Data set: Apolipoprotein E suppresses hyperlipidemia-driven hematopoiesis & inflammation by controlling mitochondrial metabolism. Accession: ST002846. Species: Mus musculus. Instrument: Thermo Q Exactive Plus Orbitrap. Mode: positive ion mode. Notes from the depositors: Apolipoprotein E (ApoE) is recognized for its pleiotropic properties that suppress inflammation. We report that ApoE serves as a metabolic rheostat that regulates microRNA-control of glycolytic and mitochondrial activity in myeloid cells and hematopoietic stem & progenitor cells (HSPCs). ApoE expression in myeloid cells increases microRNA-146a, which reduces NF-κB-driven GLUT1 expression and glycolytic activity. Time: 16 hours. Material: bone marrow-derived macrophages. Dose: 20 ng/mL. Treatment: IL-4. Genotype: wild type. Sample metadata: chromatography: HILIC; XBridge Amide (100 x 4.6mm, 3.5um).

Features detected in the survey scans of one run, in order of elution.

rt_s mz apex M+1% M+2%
891 147.095 1.1e5 - -
891 800.212 1.0e5 - -
891 822.190 9.1e4 - -
891 279.203 7.2e4 - -
893 148.110 1.2e6 6 -
893 147.180 3.4e5 - -
893 130.081 2.7e5 - -
893 132.091 1.1e5 - -
895 147.121 4.8e5 - -
895 130.091 2.6e5 - -
895 556.137 2.4e5 - -
895 161.120 2.2e5 - -
895 130.142 1.1e5 - -
895 293.218 8.9e4 - -
895 112.076 7.2e4 - -
896 369.249 7.0e5 20 -
896 68.127 3.0e5 - -
896 657.122 2.6e5 24 -
896 161.135 2.2e5 - -
896 149.120 2.1e5 - -
896 101.107 1.2e5 - -
896 389.239 9.0e4 - -
896 74.023 8.8e4 - -
896 679.103 7.7e4 - -
898 147.107 1.2e6 - -
898 68.127 6.4e5 - -
898 651.114 6.1e5 27 18
898 147.180 3.5e5 - -
898 759.262 3.0e5 26 -
898 161.121 2.9e5 - -
898 162.126 2.6e5 - -
898 147.077 2.6e5 - -
898 147.102 1.8e5 - -
898 83.062 1.5e5 - -
898 146.286 1.5e5 - -
898 147.946 1.4e5 - -
898 483.248 1.2e5 - -
898 163.135 8.0e4 - -
898 161.206 7.6e4 - -
898 332.056 7.0e4 - -
900 307.083 4.4e5 - -
900 258.110 1.8e5 - -
900 309.129 1.6e5 - -
900 171.113 7.8e4 - -
900 216.632 7.5e4 - -
901 106.086 1.6e5 - -
901 190.107 1.5e5 - -
901 613.199 1.5e5 - -
901 80.049 1.3e5 - -
901 252.144 1.2e5 - -
901 200.074 8.8e4 - -
901 382.030 8.2e4 - -
903 408.234 1.7e5 - -
903 669.078 9.6e4 - -
903 392.246 8.4e4 - -
905 161.136 2.2e5 - -
905 673.096 1.2e5 - -
905 243.158 1.2e5 - -
905 160.181 7.8e4 - -
906 158.118 8.3e4 - -
908 147.168 1.8e5 - -
908 199.084 6.9e4 - -
910 183.110 1.3e5 - -
913 186.995 5.1e5 - -
913 163.108 1.1e5 - -
913 205.035 8.4e4 - -
915 467.997 2.0e5 - -
915 83.062 1.5e5 - -
915 185.990 7.7e4 - -
916 124.087 3.2e5 - -
920 775.210 5.9e5 33 13
920 251.160 3.7e5 10 -
920 631.080 2.0e5 - -
920 347.121 9.9e4 - -
921 484.975 9.8e5 9 -
921 506.958 8.7e5 9 -
921 523.971 2.4e5 19 -
921 547.972 1.9e5 - -
921 331.147 1.9e5 - -
921 528.941 1.7e5 - -
921 563.948 1.1e5 - -
921 207.078 7.3e4 - -
925 522.932 3.3e5 - -
925 519.029 8.1e4 - -
925 564.997 7.7e4 - -
927 727.189 2.5e5 32 -
927 544.915 1.3e5 - -
927 320.218 1.2e5 - -
930 247.004 1.0e5 - -
945 262.982 9.0e4 - -
951 206.152 3.7e5 - -
954 483.992 1.5e6 10 3
954 505.975 2.6e5 - -
954 501.018 9.4e4 - -
954 341.003 7.6e4 - -
956 521.949 9.9e4 - -
956 206.654 7.2e4 - -
959 705.028 9.4e4 94 -
970 351.158 3.5e5 - -
971 298.187 1.6e5 - -
973 523.998 1.2e6 11 3
973 545.980 1.9e5 - -
973 561.953 8.7e4 - -
975 541.025 8.6e4 - -
994 325.160 1.3e6 11 -
994 347.142 1.1e5 - -
999 116.071 1.0e6 - -
1001 146.165 1.6e6 - -
1011 146.165 1.6e6 - -
1020 193.155 8.9e4 - -
1029 823.594 1.1e5 - -
1035 330.098 1.8e5 - -
1035 345.097 7.5e4 - -
1044 487.213 1.5e5 20 -
1044 301.071 8.1e4 - -
1044 261.077 7.0e4 - -
1044 294.155 7.0e4 - -
1046 118.086 1.5e6 - -
1046 187.087 8.7e4 - -
1046 296.116 8.4e4 - -
1049 228.196 1.5e5 15 -
1058 621.317 8.5e4 - -
1060 828.087 1.2e6 5 -
1060 827.920 9.1e5 126 -
1060 828.421 8.3e5 - -
1060 709.933 6.8e5 - -
1060 710.076 5.2e5 - -
1060 710.219 4.6e5 - -
1060 709.790 4.4e5 - -
1060 827.753 3.0e5 - -
1060 710.362 2.8e5 - -
1060 828.755 2.6e5 - -
1060 709.646 1.6e5 46 -
1060 834.412 1.2e5 - -
1060 834.244 8.0e4 116 -
1062 710.505 1.2e5 - -
1095 163.144 8.7e4 - -
1102 74.096 9.7e5 - -
